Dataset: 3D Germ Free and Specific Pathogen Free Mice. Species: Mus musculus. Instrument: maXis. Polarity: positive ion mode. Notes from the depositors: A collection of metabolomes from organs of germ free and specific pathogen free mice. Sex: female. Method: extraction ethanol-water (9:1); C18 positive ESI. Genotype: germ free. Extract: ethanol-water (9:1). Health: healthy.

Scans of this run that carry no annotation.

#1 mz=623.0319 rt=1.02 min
140.0091 ... 40
150.0617 ... 40
164.9965 ... 26
208.0567 ... 34
210.0455 ... 31
255.8752 ... 27
267.9378 ... 25
271.0934 ... 30
274.9395 ... 25
275.0615 ... 25
287.9408 ... 44
342.9789 ... 37
351.2597 ... 35
379.9891 ... 38
386.1126 ... 27
411.9631 ... 31
415.9735 ... 26
440.8146 ... 30
446.0637 ... 28
454.8388 ... 28
455.9809 ... 43
472.8268 ... 41
472.9222 ... 33
475.9991 ... 26
477.9921 ... 68
483.5680 ... 35
491.1686 ... 41
493.2590 ... 38
495.9903 ... 29
498.1064 ... 30
499.9034 ... 27
511.6066 ... 37
539.9995 ... 100
558.0180 ... 26
617.7710 ... 32
623.0302 ... 87

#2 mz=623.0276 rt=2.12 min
55.0467 ... 28
172.9859 ... 33
220.2174 ... 28
230.9707 ... 28
247.9443 ... 26
287.0110 ... 27
297.0553 ... 26
307.9592 ... 31
316.2043 ... 24
332.9558 ... 30
336.9321 ... 27
349.9565 ... 29
360.8056 ... 23
364.8532 ... 28
372.8549 ... 28
393.9803 ... 22
394.0475 ... 33
408.8710 ... 39
413.2437 ... 27
420.0439 ... 27
435.9790 ... 25
436.8967 ... 22
438.8517 ... 20
438.9475 ... 23
449.8002 ... 22
455.9937 ... 24
459.8557 ... 20
475.9840 ... 28
477.9921 ... 20
494.7397 ... 22
498.9756 ... 27
526.7894 ... 27
540.0024 ... 80
541.0059 ... 21
620.7547 ... 22
623.0238 ... 100

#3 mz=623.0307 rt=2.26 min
136.0649 ... 24
225.9859 ... 24
243.9849 ... 22
248.9122 ... 23
282.8301 ... 23
290.0056 ... 23
328.1057 ... 19
331.9552 ... 28
332.9737 ... 23
344.9847 ... 23
346.8702 ... 28
351.9532 ... 34
385.9957 ... 21
393.9722 ... 31
394.9759 ... 23
396.8894 ... 21
412.2741 ... 23
413.9700 ... 27
424.8073 ... 20
426.8090 ... 23
449.7619 ... 20
455.9830 ... 33
475.9923 ... 43
477.9886 ... 37
494.9738 ... 25
523.9551 ... 24
524.0916 ... 22
540.0092 ... 79
540.9981 ... 37
558.0142 ... 29
584.7902 ... 20
596.5586 ... 21
601.7015 ... 20
603.0334 ... 20
621.2794 ... 21
623.0315 ... 100

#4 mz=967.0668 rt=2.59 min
243.0450 ... 8
500.9576 ... 6
516.1897 ... 5
527.1723 ... 7
538.4365 ... 4
540.8655 ... 5
551.9007 ... 6
560.3855 ... 5
572.7011 ... 6
574.8820 ... 4
584.8045 ... 5
597.2919 ... 5
606.7538 ... 5
615.3232 ... 14
669.8319 ... 5
689.2111 ... 5
703.4312 ... 5
733.8732 ... 5
766.1040 ... 7
804.7578 ... 5
833.9289 ... 9
837.7505 ... 6
867.2039 ... 6
920.8206 ... 5
921.3635 ... 6
922.0131 ... 100
922.1306 ... 8
922.3413 ... 8
922.7881 ... 5
923.0099 ... 17
923.1443 ... 7
923.9931 ... 6
924.0518 ... 5
925.0479 ... 5
926.7415 ... 5
935.8103 ... 5

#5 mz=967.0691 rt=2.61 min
120.0855 ... 7
259.8654 ... 6
265.1795 ... 8
267.1025 ... 9
295.0953 ... 8
410.1459 ... 8
429.1120 ... 6
489.0794 ... 6
537.0770 ... 9
560.6352 ... 5
564.8981 ... 7
601.7505 ... 12
638.7672 ... 12
657.6184 ... 9
666.9646 ... 6
667.7657 ... 6
683.7844 ... 5
709.0681 ... 6
712.3855 ... 10
714.7591 ... 6
762.7189 ... 6
779.9487 ... 11
782.5101 ... 5
794.7463 ... 7
820.7958 ... 6
836.4569 ... 7
917.4944 ... 12
921.7260 ... 7
922.0075 ... 100
922.1848 ... 7
922.4383 ... 5
923.0101 ... 56
923.1146 ... 8
923.4227 ... 5
923.9954 ... 6
924.1174 ... 6

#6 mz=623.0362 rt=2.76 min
97.0305 ... 57
116.0724 ... 50
152.0602 ... 50
171.0774 ... 50
234.1017 ... 53
251.1067 ... 46
255.0842 ... 52
281.1210 ... 50
286.1459 ... 47
315.0456 ... 49
329.0136 ... 54
331.9486 ... 50
360.1184 ... 64
365.1719 ... 50
370.1879 ... 47
393.9746 ... 51
413.2190 ... 53
418.0903 ... 57
425.0777 ... 58
441.1279 ... 66
455.9802 ... 61
462.7969 ... 51
464.7918 ... 56
477.0033 ... 50
478.9791 ... 59
505.2780 ... 51
513.0151 ... 53
520.2487 ... 52
527.1175 ... 47
540.0015 ... 100
551.8726 ... 49
556.5522 ... 70
556.8242 ... 49
558.1008 ... 53
575.3395 ... 71
605.2319 ... 50

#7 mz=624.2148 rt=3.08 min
84.0475 ... 9
102.0614 ... 9
116.0745 ... 19
119.0498 ... 9
147.0479 ... 10
167.1252 ... 9
188.0723 ... 9
213.0639 ... 9
219.0476 ... 10
244.1308 ... 21
271.0575 ... 9
271.0968 ... 15
279.1342 ... 13
283.0721 ... 10
310.1814 ... 10
346.0892 ... 18
366.1753 ... 10
367.2297 ... 9
373.1386 ... 9
414.1772 ... 11
414.2297 ... 10
433.1633 ... 10
463.1458 ... 18
468.4373 ... 11
481.1545 ... 34
491.1435 ... 16
509.1466 ... 33
510.1577 ... 15
513.7041 ... 10
522.8952 ... 9
572.7676 ... 13
602.7452 ... 9
606.1808 ... 10
621.2741 ... 10
622.0305 ... 100
624.2117 ... 17

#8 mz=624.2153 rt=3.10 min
116.0774 ... 20
118.0681 ... 15
120.0813 ... 18
133.0650 ... 16
136.0778 ... 24
142.0936 ... 14
148.0644 ... 14
157.8948 ... 15
182.9688 ... 15
184.0755 ... 15
185.0578 ... 17
187.1074 ... 16
231.0623 ... 22
258.2462 ... 15
268.1331 ... 15
279.1326 ... 19
283.1442 ... 15
298.1487 ... 17
330.1502 ... 14
346.0869 ... 29
347.1010 ... 18
378.2203 ... 15
383.1692 ... 18
391.7183 ... 16
394.0903 ... 15
412.1366 ... 20
418.1917 ... 18
449.2179 ... 17
472.7391 ... 17
477.9922 ... 21
494.1820 ... 16
509.1477 ... 36
540.0082 ... 23
566.1738 ... 16
616.2665 ... 15
622.0253 ... 100

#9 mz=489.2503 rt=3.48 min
102.0594 ... 29
110.0745 ... 35
112.1129 ... 31
119.0541 ... 19
120.0844 ... 29
127.0403 ... 19
129.0669 ... 19
129.1425 ... 28
130.0692 ... 35
133.1063 ... 20
155.1220 ... 31
162.0607 ... 35
164.1220 ... 18
169.1330 ... 18
184.0621 ... 20
201.1244 ... 49
202.1075 ... 18
212.0410 ... 20
220.1169 ... 19
229.1232 ... 38
229.2021 ... 30
243.1844 ... 20
251.0667 ... 41
259.1465 ... 19
264.1349 ... 18
265.0850 ... 100
265.1192 ... 19
265.1438 ... 21
304.1317 ... 20
348.1608 ... 20
363.6995 ... 19
385.1681 ... 19
422.2259 ... 22
456.0973 ... 23
464.2465 ... 44
476.2550 ... 23

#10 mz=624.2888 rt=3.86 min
86.1045 ... 12
143.0954 ... 15
159.0911 ... 11
170.0338 ... 11
177.0556 ... 11
187.1541 ... 13
188.0696 ... 11
189.0724 ... 11
195.1240 ... 10
204.1019 ... 12
219.0771 ... 10
224.0894 ... 12
225.0924 ... 11
240.1377 ... 11
245.1245 ... 13
245.9387 ... 10
247.9347 ... 11
249.1882 ... 12
271.0648 ... 31
273.0806 ... 12
273.1225 ... 11
279.1847 ... 12
281.1577 ... 12
288.1366 ... 13
342.2138 ... 17
393.9959 ... 10
409.1641 ... 11
425.2130 ... 14
426.2137 ... 10
439.3720 ... 10
477.9951 ... 17
486.7383 ... 14
514.2451 ... 12
540.0041 ... 18
556.7071 ... 11
622.0308 ... 100

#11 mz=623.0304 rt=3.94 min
116.0702 ... 23
145.0350 ... 19
170.1063 ... 17
181.0553 ... 19
208.0854 ... 18
216.1447 ... 20
246.2130 ... 23
248.1600 ... 22
249.1254 ... 19
278.1161 ... 34
282.1484 ... 17
289.9344 ... 19
290.9269 ... 17
291.1474 ... 18
307.1396 ... 21
317.0616 ... 18
339.1025 ... 17
339.1684 ... 18
350.9693 ... 23
358.2196 ... 18
376.6989 ... 22
392.1317 ... 18
440.8189 ... 17
454.1440 ... 17
473.2210 ... 18
477.7458 ... 21
483.1486 ... 18
506.7893 ... 19
543.8002 ... 22
570.2205 ... 18
570.7523 ... 19
580.5770 ... 18
619.2444 ... 18
620.1450 ... 17
620.3182 ... 17
623.0337 ... 100

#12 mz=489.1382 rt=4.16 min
95.0882 ... 14
111.0608 ... 18
116.0830 ... 16
129.1142 ... 14
138.0450 ... 15
138.0941 ... 17
145.0325 ... 14
147.0430 ... 14
152.0601 ... 14
155.0948 ... 14
163.0388 ... 15
170.7939 ... 17
176.0527 ... 22
187.1084 ... 14
200.0638 ... 14
210.1462 ... 14
226.0574 ... 15
229.0078 ... 14
230.9401 ... 14
231.1123 ... 15
263.9215 ... 14
284.1384 ... 15
285.0757 ... 100
285.1244 ... 16
286.0804 ... 32
287.1385 ... 16
312.1378 ... 14
316.1789 ... 15
321.0220 ... 15
330.6523 ... 14
345.1985 ... 14
393.0215 ... 14
411.1914 ... 14
413.6835 ... 16
432.2838 ... 14
472.8572 ... 19

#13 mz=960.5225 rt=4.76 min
85.0362 ... 27
111.0818 ... 15
114.1530 ... 12
115.0415 ... 13
147.0754 ... 20
149.1358 ... 13
150.0179 ... 12
159.0318 ... 18
160.8281 ... 15
175.1466 ... 14
178.0417 ... 11
189.1660 ... 19
193.1593 ... 14
205.1585 ... 28
207.1766 ... 19
219.1747 ... 17
221.1915 ... 15
233.1927 ... 23
277.2548 ... 11
342.1363 ... 12
382.3184 ... 12
409.3491 ... 11
421.3462 ... 89
439.3572 ... 100
440.3577 ... 26
455.3477 ... 13
457.3682 ... 79
458.3693 ... 39
597.3905 ... 20
598.3894 ... 16
615.3914 ... 11
616.3802 ... 23
635.3934 ... 14
651.4075 ... 15
837.7672 ... 11
926.5532 ... 12

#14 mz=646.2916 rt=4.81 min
84.0493 ... 11
102.0755 ... 13
127.0403 ... 14
129.0579 ... 12
130.0873 ... 12
141.0294 ... 12
167.0815 ... 12
175.1520 ... 16
179.0564 ... 15
191.0691 ... 13
193.1244 ... 11
201.1112 ... 12
268.1658 ... 11
283.2414 ... 11
295.1601 ... 12
299.1348 ... 12
334.1790 ... 12
339.2271 ... 13
357.2347 ... 15
367.1727 ... 12
373.3307 ... 14
385.1603 ... 11
399.1259 ... 12
411.8786 ... 13
439.1761 ... 12
462.3352 ... 12
475.1578 ... 11
485.2789 ... 16
554.2449 ... 100
555.2399 ... 32
556.2494 ... 26
572.1987 ... 12
572.2609 ... 16
612.9488 ... 13
631.1782 ... 12
632.3373 ... 14

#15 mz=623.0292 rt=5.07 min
80.0597 ... 26
81.0606 ... 28
87.0477 ... 29
90.0647 ... 28
97.1088 ... 36
102.0694 ... 27
110.0598 ... 32
133.0914 ... 37
177.1231 ... 35
184.0810 ... 27
199.1315 ... 27
205.1144 ... 30
210.1147 ... 26
227.0629 ... 27
243.1131 ... 26
282.2018 ... 28
287.0477 ... 26
288.1939 ... 34
293.2166 ... 35
297.2503 ... 25
331.2384 ... 28
339.1025 ... 29
342.2688 ... 25
365.1832 ... 26
375.1456 ... 37
379.2843 ... 28
385.1453 ... 27
397.1902 ... 26
427.3881 ... 25
456.9101 ... 33
484.1103 ... 29
491.2833 ... 31
513.0825 ... 29
586.2136 ... 25
621.3243 ... 36
623.0269 ... 100

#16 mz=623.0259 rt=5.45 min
133.0857 ... 77
175.1310 ... 83
175.1652 ... 74
181.0917 ... 89
181.1345 ... 100
219.1743 ... 96
239.1930 ... 87
260.1314 ... 71
279.0519 ... 70
282.0885 ... 79
285.2321 ... 63
295.9770 ... 66
312.9992 ... 86
327.1991 ... 74
337.2750 ... 80
340.8804 ... 64
345.1620 ... 64
353.8802 ... 87
367.2947 ... 69
369.1447 ... 73
381.1140 ... 77
383.2124 ... 71
406.8956 ... 76
410.3432 ... 87
415.8783 ... 86
421.2342 ... 73
451.1923 ... 70
470.2161 ... 73
475.1168 ... 76
484.0669 ... 79
495.2304 ... 77
514.2723 ... 64
538.0355 ... 69
540.0108 ... 86
542.2997 ... 79
604.2643 ... 81

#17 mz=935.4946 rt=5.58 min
115.0445 ... 10
129.0555 ... 15
136.0786 ... 13
147.1178 ... 9
190.1195 ... 13
204.1812 ... 8
246.1068 ... 9
246.8933 ... 11
273.2183 ... 10
293.1994 ... 9
304.1023 ... 10
365.3159 ... 11
380.8303 ... 8
401.0859 ... 10
423.3521 ... 20
438.7469 ... 11
441.3599 ... 16
477.1145 ... 14
477.2374 ... 8
583.3964 ... 15
589.2976 ... 9
589.4950 ... 11
597.1553 ... 8
601.4035 ... 12
617.4201 ... 11
618.8434 ... 11
627.4029 ... 10
701.9868 ... 10
719.3838 ... 10
791.8675 ... 11
843.2246 ... 10
843.3458 ... 10
849.1168 ... 9
907.2739 ... 8
919.8188 ... 11
935.4930 ... 100

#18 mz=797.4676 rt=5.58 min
89.0634 ... 15
95.0901 ... 14
109.1056 ... 14
113.0281 ... 15
127.0402 ... 16
134.1126 ... 17
135.0903 ... 18
141.0250 ... 29
142.0249 ... 17
145.0556 ... 23
159.0358 ... 14
163.0636 ... 23
173.1242 ... 14
175.1626 ... 15
177.0405 ... 22
177.1636 ... 19
191.1624 ... 14
203.1779 ... 13
205.1965 ... 15
212.1450 ... 21
221.1885 ... 13
249.1943 ... 14
257.2314 ... 15
321.0761 ... 13
368.0337 ... 15
379.2195 ... 14
405.3459 ... 19
406.3513 ... 22
423.3628 ... 78
424.3682 ... 43
441.3749 ... 100
443.3807 ... 17
458.3812 ... 14
599.3865 ... 19
674.1650 ... 14
733.3449 ... 14

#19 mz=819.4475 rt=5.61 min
80.0579 ... 14
84.0493 ... 11
89.0658 ... 13
171.1397 ... 12
184.0794 ... 29
189.0795 ... 10
217.1980 ... 9
225.1857 ... 9
229.1373 ... 10
234.9966 ... 9
247.1245 ... 10
293.1689 ... 8
302.1643 ... 11
345.7048 ... 11
361.0775 ... 10
417.1720 ... 12
425.2414 ... 8
433.1233 ... 9
442.3936 ... 9
464.8259 ... 8
503.0639 ... 11
512.8978 ... 13
518.4998 ... 9
526.3007 ... 8
532.1769 ... 12
549.0415 ... 10
573.1957 ... 11
591.3165 ... 10
595.2966 ... 10
651.2105 ... 10
718.2648 ... 9
726.2568 ... 10
769.5793 ... 8
781.3309 ... 8
817.4327 ... 8
819.4473 ... 100

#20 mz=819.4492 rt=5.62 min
84.0821 ... 9
100.0095 ... 7
129.0663 ... 7
151.0789 ... 6
157.1340 ... 13
168.0902 ... 6
184.0896 ... 7
191.1845 ... 8
197.0975 ... 10
207.0401 ... 13
211.0984 ... 7
217.0721 ... 7
240.1746 ... 6
247.0902 ... 6
265.0725 ... 11
334.1680 ... 7
354.0969 ... 10
361.0669 ... 9
361.1262 ... 8
394.0746 ... 8
441.3575 ... 6
466.2285 ... 7
488.2083 ... 8
505.2645 ... 7
511.3280 ... 8
530.4680 ... 7
543.1746 ... 8
554.2333 ... 7
613.0274 ... 7
625.2591 ... 10
646.3956 ... 7
699.0883 ... 6
719.2723 ... 6
723.3724 ... 7
816.3591 ... 7
819.4510 ... 100

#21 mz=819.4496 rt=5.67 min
110.0745 ... 5
149.1356 ... 4
181.0141 ... 3
184.0750 ... 10
192.0734 ... 4
256.8907 ... 3
313.2348 ... 4
323.0486 ... 3
323.2808 ... 4
343.0608 ... 3
344.0623 ... 4
361.0764 ... 16
362.0716 ... 4
378.1047 ... 5
409.3773 ... 3
417.7085 ... 4
427.7089 ... 3
481.3068 ... 3
483.3674 ... 3
571.1088 ... 2
590.0706 ... 3
614.2341 ... 3
620.1849 ... 3
638.7871 ... 4
684.4082 ... 3
691.2324 ... 3
695.0213 ... 3
702.3300 ... 4
706.7192 ... 3
712.2634 ... 3
739.1116 ... 3
775.8847 ... 3
786.7529 ... 3
804.3972 ... 3
804.5268 ... 3
819.4501 ... 100

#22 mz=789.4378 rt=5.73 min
118.0984 ... 14
133.9929 ... 13
177.0538 ... 12
184.0729 ... 13
207.0029 ... 11
229.1192 ... 11
246.0819 ... 11
255.1348 ... 13
269.1431 ... 10
296.2401 ... 11
309.0112 ... 10
311.2079 ... 9
331.0625 ... 12
331.1045 ... 12
332.0745 ... 11
359.1796 ... 10
398.2486 ... 9
399.1695 ... 9
466.8295 ... 11
481.3727 ... 10
517.2513 ... 10
523.2816 ... 11
544.2962 ... 9
557.7250 ... 12
567.7500 ... 14
572.9958 ... 9
587.1187 ... 12
590.0604 ... 10
591.1087 ... 9
653.0837 ... 12
681.2858 ... 9
771.3560 ... 11
772.6097 ... 10
776.6761 ... 11
780.9809 ... 13
789.4384 ... 100

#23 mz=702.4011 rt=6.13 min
177.1120 ... 12
187.0324 ... 13
199.1820 ... 10
229.1592 ... 29
230.1585 ... 13
250.2498 ... 16
251.0933 ... 13
252.1275 ... 11
269.1953 ... 12
286.2702 ... 11
287.1778 ... 20
288.2614 ... 11
333.1798 ... 100
334.1837 ... 38
335.1934 ... 10
346.1743 ... 10
360.1899 ... 10
370.2222 ... 11
381.1602 ... 11
384.2537 ... 11
404.1133 ... 11
407.2081 ... 10
411.9955 ... 13
412.2214 ... 11
428.2596 ... 10
429.1445 ... 11
437.1915 ... 29
438.1953 ... 14
446.2676 ... 13
516.8671 ... 10
529.0496 ... 13
529.2096 ... 10
587.3497 ... 23
597.0487 ... 11
614.3470 ... 11
641.4924 ... 10

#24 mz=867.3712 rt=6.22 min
437.1944 ... 3
438.2052 ... 2
453.1678 ... 100
454.1717 ... 27
454.2311 ... 2
455.1703 ... 16
456.1776 ... 3

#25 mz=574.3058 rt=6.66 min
85.1057 ... 3
89.8797 ... 3
95.0931 ... 5
96.1064 ... 3
98.9888 ... 12
109.0713 ... 3
109.1033 ... 4
123.1219 ... 3
127.0400 ... 3
129.0598 ... 3
143.0855 ... 3
155.0148 ... 21
165.1852 ... 3
171.1029 ... 3
173.0236 ... 8
235.0814 ... 3
239.2396 ... 4
250.9573 ... 3
257.2447 ... 7
259.2786 ... 3
261.0359 ... 6
281.1670 ... 3
298.9966 ... 4
299.0447 ... 3
308.2268 ... 3
313.2741 ... 100
314.2768 ... 37
315.2852 ... 3
317.0594 ... 5
320.1460 ... 3
342.0879 ... 3
393.2348 ... 6
401.2783 ... 3
418.2925 ... 3
455.2535 ... 3
538.2876 ... 3

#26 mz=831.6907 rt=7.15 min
93.9962 ... 13
142.9502 ... 13
184.0761 ... 100
185.0786 ... 16
213.7694 ... 17
244.8984 ... 12
247.0932 ... 13
250.1271 ... 18
262.9117 ... 13
308.9711 ... 13
319.2437 ... 13
336.8658 ... 15
365.1184 ... 13
375.9043 ... 13
402.0179 ... 13
427.8523 ... 12
431.1397 ... 13
467.2417 ... 12
487.2905 ... 12
493.2235 ... 12
502.2571 ... 11
509.2846 ... 16
510.2405 ... 13
516.2977 ... 11
532.3235 ... 18
559.2844 ... 13
580.1313 ... 15
600.8674 ... 17
617.0941 ... 12
623.3416 ... 13
690.6464 ... 14
704.0634 ... 12
731.2363 ... 13
788.8889 ... 14
813.4306 ... 17
831.6782 ... 13

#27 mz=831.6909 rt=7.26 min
83.0899 ... 10
137.0241 ... 8
139.0769 ... 8
164.9302 ... 9
184.0756 ... 100
184.1268 ... 8
185.0716 ... 9
204.0932 ... 9
208.1112 ... 8
211.0954 ... 8
232.1349 ... 7
287.9374 ... 9
304.2341 ... 7
334.9314 ... 12
339.2086 ... 10
369.1749 ... 8
370.9684 ... 7
383.3249 ... 8
388.9379 ... 7
399.2092 ... 7
461.0665 ... 8
476.8902 ... 9
503.1645 ... 8
514.3034 ... 8
535.2722 ... 7
549.6984 ... 9
587.8655 ... 8
618.7645 ... 8
634.0227 ... 10
678.6734 ... 10
689.6484 ... 9
721.8066 ... 7
754.9371 ... 8
766.1476 ... 9
813.6918 ... 7
831.6981 ... 15

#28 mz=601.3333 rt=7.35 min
85.1077 ... 11
95.0901 ... 9
98.9916 ... 12
109.0362 ... 10
109.1068 ... 8
120.0941 ... 8
127.0671 ... 9
137.1358 ... 16
141.8568 ... 9
155.0142 ... 22
163.0618 ... 8
164.9328 ... 26
173.0249 ... 9
247.0652 ... 10
250.1776 ... 9
261.0352 ... 10
266.1384 ... 12
267.2666 ... 15
268.2714 ... 10
277.1458 ... 10
296.0041 ... 8
301.1403 ... 10
307.2171 ... 9
319.2302 ... 16
321.2431 ... 15
322.9698 ... 8
325.1822 ... 9
329.2047 ... 9
337.0886 ... 9
341.3061 ... 100
342.3061 ... 18
361.2245 ... 9
411.1809 ... 10
421.2747 ... 11
438.5057 ... 11
464.2777 ... 9

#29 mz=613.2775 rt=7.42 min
137.0629 ... 8
152.9980 ... 8
164.9252 ... 7
196.1054 ... 6
224.1341 ... 6
225.0695 ... 6
233.0840 ... 13
257.9304 ... 7
271.9945 ... 10
277.2286 ... 6
279.0387 ... 7
293.1896 ... 6
301.1421 ... 31
301.1786 ... 9
302.1417 ... 12
302.1888 ... 7
305.2025 ... 7
306.1652 ... 8
332.9593 ... 7
333.1446 ... 6
334.8299 ... 8
335.1263 ... 100
335.2133 ... 7
335.2469 ... 8
336.1270 ... 25
336.2747 ... 6
337.1042 ... 7
337.2699 ... 6
351.9608 ... 6
379.2420 ... 6
441.3293 ... 10
541.3512 ... 7
559.2099 ... 8
610.3212 ... 6
611.3499 ... 7
611.4785 ... 6

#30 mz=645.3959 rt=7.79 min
121.1090 ... 10
162.0605 ... 10
167.1019 ... 9
199.0183 ... 13
217.0251 ... 9
271.0703 ... 10
303.2290 ... 10
313.1288 ... 9
315.1793 ... 10
321.2389 ... 26
322.2589 ... 10
327.2417 ... 10
329.1178 ... 10
339.1717 ... 9
343.2272 ... 10
344.2467 ... 8
345.2574 ... 13
347.2919 ... 8
350.2915 ... 11
351.8819 ... 9
366.2984 ... 14
367.1913 ... 10
373.2289 ... 12
387.2263 ... 9
391.2343 ... 11
411.1724 ... 9
468.3593 ... 8
469.1168 ... 9
469.3621 ... 100
470.3101 ... 8
470.3672 ... 41
471.3779 ... 9
487.3342 ... 9
491.0008 ... 9
491.3312 ... 9
645.3992 ... 12

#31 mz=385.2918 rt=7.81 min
92.0524 ... 11
95.0591 ... 11
103.0557 ... 6
111.0839 ... 14
119.0876 ... 23
124.0890 ... 11
149.1354 ... 9
151.1668 ... 10
154.9415 ... 8
168.9675 ... 7
182.0880 ... 11
199.0249 ... 8
211.1185 ... 13
215.1172 ... 8
223.0995 ... 9
225.0693 ... 13
238.1487 ... 12
277.2184 ... 10
278.2056 ... 12
297.1645 ... 8
303.1567 ... 8
303.2675 ... 9
309.1039 ... 7
316.2709 ... 6
320.9473 ... 6
324.3264 ... 25
325.3351 ... 10
327.1089 ... 7
327.1833 ... 10
327.2239 ... 8
328.0911 ... 8
333.2854 ... 9
347.1254 ... 8
381.0868 ... 10
383.3372 ... 13
385.2932 ... 100

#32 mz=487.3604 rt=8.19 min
99.0854 ... 12
112.0792 ... 10
124.0957 ... 13
133.1040 ... 8
137.0707 ... 10
142.9480 ... 11
145.0757 ... 11
177.0697 ... 9
190.0566 ... 12
197.0752 ... 11
223.1293 ... 10
226.2071 ... 10
227.1138 ... 12
237.0917 ... 15
239.0946 ... 14
245.1008 ... 13
257.0977 ... 13
262.0810 ... 11
268.9769 ... 10
293.1588 ... 14
296.2094 ... 10
297.1818 ... 16
305.2003 ... 11
308.9679 ... 13
325.1276 ... 14
331.1372 ... 17
342.0116 ... 9
346.2004 ... 9
359.2099 ... 11
365.1035 ... 12
397.3251 ... 20
405.2851 ... 8
410.2867 ... 9
476.0834 ... 9
484.3554 ... 13
487.3597 ... 100

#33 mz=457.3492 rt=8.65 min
90.8814 ... 10
93.0736 ... 7
105.0754 ... 7
113.0641 ... 10
131.0049 ... 9
133.9309 ... 9
135.0858 ... 10
137.0939 ... 8
161.1006 ... 7
161.1359 ... 9
179.1814 ... 11
195.0962 ... 7
197.1199 ... 13
251.1311 ... 10
267.0959 ... 9
269.1301 ... 9
271.3325 ... 10
283.2715 ... 8
288.9064 ... 10
306.2485 ... 7
325.2122 ... 10
327.2205 ... 8
335.2991 ... 7
340.0843 ... 8
343.2404 ... 9
355.2500 ... 7
359.3380 ... 8
371.2059 ... 10
373.3038 ... 7
406.2661 ... 8
411.0238 ... 7
412.2861 ... 7
414.1934 ... 12
415.3067 ... 7
431.7759 ... 11
457.3509 ... 100

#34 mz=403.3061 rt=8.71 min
97.8663 ... 11
111.0525 ... 14
113.0978 ... 8
133.1062 ... 9
136.1227 ... 9
139.0417 ... 9
139.1191 ... 10
150.1348 ... 12
155.1172 ... 12
163.1049 ... 9
165.1037 ... 10
167.1148 ... 11
169.0786 ... 11
171.1401 ... 100
172.1414 ... 9
185.0750 ... 8
199.1483 ... 11
206.0887 ... 9
208.0509 ... 7
221.0821 ... 9
221.1206 ... 9
264.3027 ... 10
273.1986 ... 9
284.2625 ... 8
287.1284 ... 12
291.1845 ... 8
303.2398 ... 7
303.2744 ... 10
306.1022 ... 8
307.2928 ... 9
339.2671 ... 9
344.1103 ... 9
366.4110 ... 8
373.1730 ... 8
387.2539 ... 7
401.3009 ... 9

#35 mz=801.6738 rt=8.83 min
86.1007 ... 8
99.1209 ... 9
104.1097 ... 8
184.0757 ... 100
184.8855 ... 10
185.0763 ... 10
186.1037 ... 7
203.0325 ... 8
216.1914 ... 8
274.0996 ... 9
284.8257 ... 8
289.1191 ... 8
300.8388 ... 8
321.0719 ... 10
324.1352 ... 11
337.3330 ... 7
349.1764 ... 7
354.8752 ... 7
357.1367 ... 7
366.1257 ... 9
385.1951 ... 7
388.0836 ... 8
388.2951 ... 9
401.2129 ... 7
410.2420 ... 7
418.2770 ... 7
445.3669 ... 7
457.3264 ... 7
552.4561 ... 6
565.3888 ... 8
578.5189 ... 8
607.3312 ... 8
661.6063 ... 22
662.6057 ... 11
703.6331 ... 7
799.6506 ... 8

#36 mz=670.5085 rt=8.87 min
95.0533 ... 16
124.0557 ... 8
144.0717 ... 9
153.0568 ... 9
175.0992 ... 10
184.8935 ... 8
222.0940 ... 11
225.0722 ... 12
250.1553 ... 11
254.2116 ... 9
264.2703 ... 10
282.2718 ... 10
283.2622 ... 100
283.3247 ... 11
284.2669 ... 12
293.1313 ... 9
296.3083 ... 9
311.3094 ... 9
315.1829 ... 9
319.2152 ... 9
323.2232 ... 9
330.2837 ... 9
334.1604 ... 9
341.2139 ... 8
343.2269 ... 9
361.2317 ... 8
371.2975 ... 11
375.3533 ... 9
431.1520 ... 9
469.4700 ... 9
538.1454 ... 8
538.3068 ... 10
592.1451 ... 13
593.1593 ... 11
614.4402 ... 9
621.1547 ... 9

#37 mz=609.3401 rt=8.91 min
97.1050 ... 4
102.0715 ... 3
107.0530 ... 3
119.0877 ... 3
135.0050 ... 3
140.0774 ... 3
152.0823 ... 3
162.1342 ... 3
164.9328 ... 4
177.1226 ... 3
180.9003 ... 3
181.0890 ... 3
184.0784 ... 3
190.1444 ... 3
205.1064 ... 3
215.1291 ... 4
252.8667 ... 3
263.1570 ... 3
264.1996 ... 3
283.1812 ... 3
283.2675 ... 3
294.2013 ... 3
301.0702 ... 3
325.1527 ... 3
333.2424 ... 3
346.2486 ... 3
351.1557 ... 3
354.3402 ... 3
357.1447 ... 3
373.1986 ... 3
377.2741 ... 3
418.9973 ... 3
422.3976 ... 3
607.3232 ... 5
607.8316 ... 3
609.3392 ... 100

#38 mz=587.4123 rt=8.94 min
121.0699 ... 18
125.1165 ... 12
133.0927 ... 11
143.0717 ... 10
177.1278 ... 22
179.0619 ... 10
184.9020 ... 10
209.0847 ... 13
219.1420 ... 13
245.1291 ... 12
260.1444 ... 13
263.1640 ... 21
263.2475 ... 10
274.1396 ... 12
279.1352 ... 11
279.1850 ... 12
281.1547 ... 10
286.2471 ... 12
298.1561 ... 15
303.1884 ... 11
306.2593 ... 11
315.1382 ... 12
343.2224 ... 10
344.1880 ... 12
347.2668 ... 10
375.3156 ... 11
378.3099 ... 10
413.9795 ... 14
414.0766 ... 11
421.2569 ... 15
457.1274 ... 11
517.2430 ... 12
548.2787 ... 10
583.3398 ... 11
585.4034 ... 11
587.4102 ... 100

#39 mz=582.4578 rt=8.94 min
81.0768 ... 9
85.0693 ... 13
133.0881 ... 9
157.1965 ... 10
159.1188 ... 9
173.0278 ... 11
177.1281 ... 9
182.1607 ... 12
183.9707 ... 9
184.9101 ... 14
206.1376 ... 9
234.1475 ... 10
263.2346 ... 10
265.0955 ... 11
273.0644 ... 12
278.1440 ... 12
282.3091 ... 11
283.2635 ... 100
284.2662 ... 47
298.1664 ... 10
309.1150 ... 9
325.8810 ... 10
327.3108 ... 11
334.2084 ... 11
349.1956 ... 10
365.2824 ... 11
367.2531 ... 8
375.2000 ... 11
391.2667 ... 10
396.9887 ... 10
398.0866 ... 10
410.2710 ... 11
421.2558 ... 13
462.3785 ... 9
493.5644 ... 9
562.4207 ... 9

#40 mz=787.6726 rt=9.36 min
92.9412 ... 8
98.0985 ... 8
109.0112 ... 9
115.0786 ... 8
121.1134 ... 6
125.0274 ... 8
137.1334 ... 7
161.0803 ... 7
165.1369 ... 11
177.0669 ... 8
177.1198 ... 11
184.0755 ... 100
184.1205 ... 9
185.0773 ... 20
202.9871 ... 8
264.2801 ... 9
265.2633 ... 6
287.1755 ... 7
302.8210 ... 8
308.1122 ... 7
321.2444 ... 8
373.3304 ... 7
395.2512 ... 7
401.3088 ... 8
405.8852 ... 6
415.1565 ... 8
415.1848 ... 7
419.3224 ... 6
429.3461 ... 6
478.4062 ... 9
529.4197 ... 7
605.5417 ... 12
605.5828 ... 9
633.5820 ... 7
647.6106 ... 8
787.6662 ... 8
